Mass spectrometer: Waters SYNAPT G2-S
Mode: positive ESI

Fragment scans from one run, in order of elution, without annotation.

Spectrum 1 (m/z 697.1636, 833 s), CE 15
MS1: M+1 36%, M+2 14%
over 30% at m/z 697.1635.
5 to 30% at m/z 129.1025,149.0187,155.0775,164.9749,167.0789,309.1655,319.7963,385.0969,408.2205,580.9008,641.9366,680.4730,686.7567.

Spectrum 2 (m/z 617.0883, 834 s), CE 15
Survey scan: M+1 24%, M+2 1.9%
over 30% at m/z 149.0232,193.0491,577.1266,577.1362.
5 to 30% at m/z 121.0275,177.0581,219.0620,237.0701,237.0760,341.0656,367.0768,385.0895,429.1182.
up to 5% at m/z 341.0545.

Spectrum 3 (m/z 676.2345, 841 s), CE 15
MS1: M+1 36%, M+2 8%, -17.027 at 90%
over 30% at m/z 149.0235,193.0495,301.1423,341.0650,385.0897,659.2090,660.2103.
5 to 30% at m/z 109.1019,121.0286,150.0268,257.1172,386.0936,493.1826,533.1043.

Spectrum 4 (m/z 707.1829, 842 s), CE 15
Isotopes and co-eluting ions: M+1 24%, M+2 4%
over 30% at m/z 707.1827.
up to 5% at m/z 163.0361,193.0506,207.0657,237.0776,705.1730,705.1899.

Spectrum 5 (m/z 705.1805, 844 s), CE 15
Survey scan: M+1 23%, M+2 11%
over 30% at m/z 705.1813.

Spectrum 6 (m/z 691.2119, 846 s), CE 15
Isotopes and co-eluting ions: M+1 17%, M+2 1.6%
over 30% at m/z 691.2133.
5 to 30% at m/z 348.0968,365.1040,366.1093,510.1500,527.1535,528.1589,529.1622.
up to 5% at m/z 193.0487,347.0898,347.0999,511.1527,630.1846,631.1979.

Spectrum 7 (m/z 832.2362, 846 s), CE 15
over 30% at m/z 129.1040,147.0650,149.0255,193.0480,221.0819,266.9928,266.9991,281.0455,281.0530,341.0167,355.0661,355.0753,814.2037,832.2344.

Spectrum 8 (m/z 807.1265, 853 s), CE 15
over 30% at m/z 807.1265.
5 to 30% at m/z 107.0382,110.0723,129.1031,135.9894,286.1402,427.2153,689.2098,730.7582,736.1713,755.7563,790.4221,799.6965,800.5899.

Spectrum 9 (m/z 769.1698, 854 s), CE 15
over 30% at m/z 149.0236,193.0493,769.1698.
5 to 30% at m/z 121.0282,150.0273,194.0533,341.0640,385.0903.
up to 5% at m/z 129.1035,655.3306.

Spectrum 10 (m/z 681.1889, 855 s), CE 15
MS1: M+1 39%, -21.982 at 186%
over 30% at m/z 681.1895.
5 to 30% at m/z 341.0182.
up to 5% at m/z 207.0315,266.9956,281.0533,341.0083,355.0635,426.7400,429.0892,439.8650,461.8691,577.1370,646.6917,667.6654.

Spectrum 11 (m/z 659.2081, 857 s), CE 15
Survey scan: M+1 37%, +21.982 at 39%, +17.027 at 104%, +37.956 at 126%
over 30% at m/z 149.0233,193.0492,341.0643,659.2081.
5 to 30% at m/z 109.1020,121.0290,150.0262,237.0775,257.1151,301.1428,385.0903,533.1006,533.1113.
up to 5% at m/z 386.0904.

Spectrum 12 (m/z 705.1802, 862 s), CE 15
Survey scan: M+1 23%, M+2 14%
over 30% at m/z 705.1808.
up to 5% at m/z 109.0995,136.9716,149.0233,163.0388,193.0454,193.0516,207.0639,237.0747,341.0605,342.0630,578.1447,680.6572.

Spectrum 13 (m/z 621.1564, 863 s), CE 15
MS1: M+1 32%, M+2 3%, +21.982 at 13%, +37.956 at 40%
over 30% at m/z 149.0235,193.0492,577.1313,621.1577.
5 to 30% at m/z 121.0288,150.0273,194.0516,237.0751,341.0634,385.0851,385.0944,578.1371.
up to 5% at m/z 219.0622,429.1208.

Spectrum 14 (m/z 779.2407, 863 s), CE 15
over 30% at m/z 779.2299,779.2480.
5 to 30% at m/z 129.1017,166.9259,228.1302,613.6360,654.0974,663.5086,694.9208,705.5952,732.8719,741.8682,749.7900,770.5847.

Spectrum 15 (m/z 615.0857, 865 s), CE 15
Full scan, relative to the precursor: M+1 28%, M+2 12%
over 30% at m/z 105.9226,106.9173,110.1232,132.0730,133.9529,159.0856,163.9242,195.0743,207.8639,243.0457,333.0801,412.7838,437.1669,572.3356.

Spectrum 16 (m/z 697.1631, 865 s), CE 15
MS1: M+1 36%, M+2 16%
over 30% at m/z 697.1671.
5 to 30% at m/z 110.0702,237.0757,351.1375,376.9849,377.4367,399.1831,423.5086,640.0710,653.3322,680.8582,692.3694.
up to 5% at m/z 312.1665,588.6140.

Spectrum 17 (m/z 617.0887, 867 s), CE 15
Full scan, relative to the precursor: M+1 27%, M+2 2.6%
over 30% at m/z 149.0208,149.0253,193.0460,193.0515,237.0744,341.0623,385.0918,577.1291.
5 to 30% at m/z 121.0296,325.0725,385.0839,429.1153,518.2903,538.6352.

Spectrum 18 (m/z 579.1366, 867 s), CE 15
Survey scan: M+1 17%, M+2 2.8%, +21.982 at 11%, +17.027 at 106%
over 30% at m/z 149.0234,150.0269,193.0490,579.1355.
5 to 30% at m/z 121.0286,122.0341,151.0295,194.0528,195.0552,341.0604,342.0666,385.0875,386.0944,387.0969.

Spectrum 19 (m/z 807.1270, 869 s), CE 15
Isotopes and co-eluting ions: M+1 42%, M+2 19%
over 30% at m/z 807.1246.
5 to 30% at m/z 104.8909,110.0712,129.1038,130.0466,184.0670,710.1344,775.6199,801.6012,803.4257.
up to 5% at m/z 132.1330,284.0728,693.7725,771.1618.

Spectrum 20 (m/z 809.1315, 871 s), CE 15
over 30% at m/z 129.1034,809.1367.
5 to 30% at m/z 120.0796,149.0249,193.0475,602.1752,658.5397,667.1009,675.3129,703.6088,718.6549,736.1230,784.9244,796.3925.

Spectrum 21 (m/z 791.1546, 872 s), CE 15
over 30% at m/z 791.1518.
up to 5% at m/z 110.0715,129.1022,136.0760,149.0257,163.0358,319.1578,642.6990,656.3266,678.4677,722.0452,755.4919,769.3755,777.4264.

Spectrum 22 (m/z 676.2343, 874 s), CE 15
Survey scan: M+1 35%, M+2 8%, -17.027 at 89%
over 30% at m/z 149.0235,193.0491,341.0634,385.0897,659.2081,660.2122.
5 to 30% at m/z 109.1007,121.0285,257.1169,301.1378,301.1443,493.1819,533.1043,641.1976.

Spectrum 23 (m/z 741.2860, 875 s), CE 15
over 30% at m/z 149.0229,193.0492,741.2811.
5 to 30% at m/z 109.1024,121.0276,150.0275,237.0712,257.1160,301.1420,341.0636,423.1417,467.1682,575.2710,702.0454.

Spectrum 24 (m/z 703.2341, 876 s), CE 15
over 30% at m/z 149.0233,193.0496,577.1315,703.2335.
5 to 30% at m/z 109.1011,121.0311,150.0282,237.0755,257.1156,341.0663,385.0885,483.1066,578.1306,584.1560.

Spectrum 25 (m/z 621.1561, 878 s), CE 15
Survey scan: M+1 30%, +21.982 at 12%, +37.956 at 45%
over 30% at m/z 149.0235,193.0493,577.1303,621.1583.
5 to 30% at m/z 121.0289,150.0260,194.0545,219.0657,237.0749,341.0639,385.0903,429.1142,578.1250,578.1387.

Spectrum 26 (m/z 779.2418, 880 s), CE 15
over 30% at m/z 779.2339.
5 to 30% at m/z 207.0647,211.1169,215.1414,222.1233,456.2924,597.9673,618.4847,684.3588,746.3678,761.0715,765.5964,766.7249,777.6046.

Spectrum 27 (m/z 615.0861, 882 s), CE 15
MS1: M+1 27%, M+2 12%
over 30% at m/z 104.0695,119.9373,122.9386,132.1749,142.8418,149.0222,180.9075,193.0497,195.0280,204.0638,217.7728,231.0446,240.7885,346.7089.

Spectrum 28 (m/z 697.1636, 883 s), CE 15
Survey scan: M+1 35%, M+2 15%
over 30% at m/z 697.1625.
5 to 30% at m/z 110.0721,129.1043,149.0233,155.0811,222.1240,231.1229,271.8430,341.0635,589.0482,629.0546,662.6445,674.3470,691.6798.

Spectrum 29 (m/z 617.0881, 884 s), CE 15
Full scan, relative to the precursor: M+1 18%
over 30% at m/z 149.0233,193.0484,577.1342.
5 to 30% at m/z 121.0305,219.0657,237.0760,325.0672,385.0803,385.0911,393.9948,429.1207,577.1232,577.1481,587.9768.

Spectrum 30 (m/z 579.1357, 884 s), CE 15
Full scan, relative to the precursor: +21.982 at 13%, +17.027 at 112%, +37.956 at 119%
over 30% at m/z 149.0233,150.0271,193.0504,579.1389.
5 to 30% at m/z 121.0291,151.0301,194.0524,341.0627,342.0651,385.0861,385.0953,386.0958,387.0971.
up to 5% at m/z 386.0849.
